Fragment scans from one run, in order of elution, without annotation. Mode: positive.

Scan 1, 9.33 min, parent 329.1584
149.0977   17.74
169.0853   22.58
181.1216   17.74
209.1505   16.13
269.1442   17.42
273.1635   16.46
284.1307   19.03
295.1874   19.36
311.1837   19.03
329.1585   100.00

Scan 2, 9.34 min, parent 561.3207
113.1297   16.66
122.0676   16.03
193.0764   21.79
242.2851   21.47
251.2352   23.72
265.2445   23.40
367.2077   17.94
531.4974   17.94
559.3794   89.40
561.3252   100.00

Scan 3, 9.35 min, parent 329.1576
101.0598   81.77
123.1195   66.20
192.1490   55.82
218.0773   63.63
255.1322   50.63
267.1581   63.63
270.1830   55.82
270.2709   83.12
283.1466   42.83
327.1671   100.00

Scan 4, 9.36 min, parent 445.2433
84.0543   22.63
97.0679   19.57
140.0419   20.48
172.1416   11.01
193.1134   10.71
216.1312   15.91
347.3219   12.84
349.2663   16.52
443.3264   17.13
445.2429   100.00

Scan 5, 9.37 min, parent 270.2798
137.0915   75.60
216.1447   84.58
223.1664   41.02
233.2181   100.00

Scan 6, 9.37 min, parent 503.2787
121.0993   14.21
159.0975   18.09
181.1212   17.05
183.0583   12.40
183.1024   13.18
195.0938   12.40
223.1383   17.31
354.1295   12.66
501.3402   12.66
503.2821   100.00

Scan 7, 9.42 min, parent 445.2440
113.0590   23.35
181.1173   7.89
312.1878   15.78
359.0198   18.09
399.2483   8.55
411.2776   15.78
427.2198   17.76
443.2914   18.42
445.2409   100.00

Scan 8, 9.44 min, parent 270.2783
99.0834   7.89
178.1323   2.55
179.1088   13.59
197.1135   4.49
229.0667   5.34
242.2123   7.28
253.2206   6.31
270.2822   100.00

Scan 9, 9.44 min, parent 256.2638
149.0555   64.31
195.1086   72.61
197.1487   64.31
215.0385   47.63
237.1574   65.48
239.1599   51.20
240.2385   100.00

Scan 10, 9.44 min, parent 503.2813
93.0695   23.07
109.1038   16.78
171.0624   14.69
207.1162   16.09
237.1186   17.14
289.1754   20.28
328.2376   18.88
359.0198   18.53
413.1358   18.53
503.2822   100.00

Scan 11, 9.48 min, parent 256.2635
88.0776   100.00
149.1242   64.09
157.0864   56.40
163.1427   21.80
167.1068   61.53
180.1072   70.49
210.0835   78.18
221.1909   71.77
237.1525   71.77
239.1293   43.60

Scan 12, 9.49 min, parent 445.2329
201.1426   61.25
279.2130   100.00
297.0891   67.72
342.0126   47.29
407.2885   41.93
430.0869   52.68
431.0861   52.68
442.2861   48.37
443.2044   68.77
443.3239   51.58

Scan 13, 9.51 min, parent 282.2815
95.0878   66.69
156.1413   61.10
161.1004   71.11
165.1553   72.22
173.0948   100.00
220.1036   62.20
221.1317   59.99
245.2228   62.20
248.2435   66.69
261.2415   71.11

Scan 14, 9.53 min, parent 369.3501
123.0802   26.51
137.0969   33.33
161.1353   24.73
163.1507   22.94
191.1849   23.66
212.1595   21.14
221.0887   23.30
243.2083   21.86
356.1102   21.51
369.3547   100.00

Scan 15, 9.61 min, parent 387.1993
165.1532   8.74
187.1461   15.03
283.1167   9.29
283.1389   10.93
340.3471   10.11
341.1811   7.65
385.1814   10.93
385.2235   10.38
385.2563   22.95
387.1994   100.00

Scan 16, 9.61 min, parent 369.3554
101.0589   19.87
113.0620   16.15
181.1959   22.36
197.0705   15.83
215.1794   14.60
229.1896   16.15
285.0151   14.60
299.0605   14.90
300.0759   16.46
369.3506   100.00

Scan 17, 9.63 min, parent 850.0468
203.1321   5.49
227.9232   6.15
233.1740   7.14
543.9529   5.68
563.9723   4.23
675.9777   7.18
808.0048   100.00
809.0083   8.78
809.0474   4.60
850.0458   34.33

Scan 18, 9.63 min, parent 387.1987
103.0745   13.11
197.0913   24.51
224.0717   16.26
251.1215   16.02
261.2276   18.44
327.0721   13.11
385.2168   12.87
385.2622   16.02
385.2934   23.55
387.1983   100.00

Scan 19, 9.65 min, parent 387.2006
109.0676   12.43
125.0772   13.16
125.0922   10.63
205.1233   7.93
223.0625   18.20
255.1210   8.65
309.2152   12.43
341.1870   9.37
385.2570   14.77
387.2006   100.00

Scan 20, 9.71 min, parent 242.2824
224.1248   19.13
242.2827   100.00

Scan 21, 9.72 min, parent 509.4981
101.0618   11.15
223.1284   9.06
226.2170   11.15
253.2572   10.34
254.2531   38.55
255.2565   9.17
265.1873   13.48
282.2747   29.96
300.3058   13.71
509.5045   100.00

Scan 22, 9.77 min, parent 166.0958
165.8609   11.70
166.0977   100.00
166.3175   8.51

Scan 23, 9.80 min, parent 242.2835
165.0669   70.39
180.1777   59.13
185.0850   88.70
205.1160   100.00
226.1806   45.05

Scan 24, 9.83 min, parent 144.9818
121.9678   52.39
144.9812   100.00

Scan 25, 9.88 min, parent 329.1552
127.0723   26.83
155.1001   17.99
162.9068   11.58
165.0453   14.94
269.0672   17.38
271.2768   18.90
285.2122   13.42
327.1404   20.73
327.2322   15.55
329.1575   100.00

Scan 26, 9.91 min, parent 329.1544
165.1184   35.01
200.9727   81.27
242.8445   48.78
255.1261   100.00
283.1563   53.78
287.0781   45.03
290.1262   61.28
311.0832   51.26
327.1783   13.75

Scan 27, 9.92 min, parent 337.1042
198.0756   17.74
200.8615   13.96
226.9416   8.65
337.1049   100.00

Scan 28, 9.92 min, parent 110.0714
100.9483   6.70
110.0706   100.00

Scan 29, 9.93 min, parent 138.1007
137.0681   8.67
137.1071   28.76
138.1029   100.00
138.1309   6.93

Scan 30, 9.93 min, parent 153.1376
95.0566   6.87
153.1402   100.00

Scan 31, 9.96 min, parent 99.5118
87.0020   41.67
88.0032   59.42
89.0008   14.51
90.9479   19.09
91.9642   11.29
92.9465   19.63
97.0077   100.00

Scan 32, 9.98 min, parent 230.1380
138.9820   7.76
149.0854   8.09
154.9946   6.43
177.0384   5.76
189.9820   2.44
210.9193   10.97
223.1002   5.21
228.1221   5.54
230.1403   100.00

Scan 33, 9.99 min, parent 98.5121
86.0059   40.50
87.0067   74.37
90.9503   54.88
91.0504   15.89
97.0089   100.00

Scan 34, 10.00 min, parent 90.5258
77.9961   100.00
82.9339   25.65
87.0071   55.93
89.0018   66.44

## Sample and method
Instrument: maXis
Run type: blank
Dataset: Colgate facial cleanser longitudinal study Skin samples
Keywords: Facial cleanser, skin, temporal
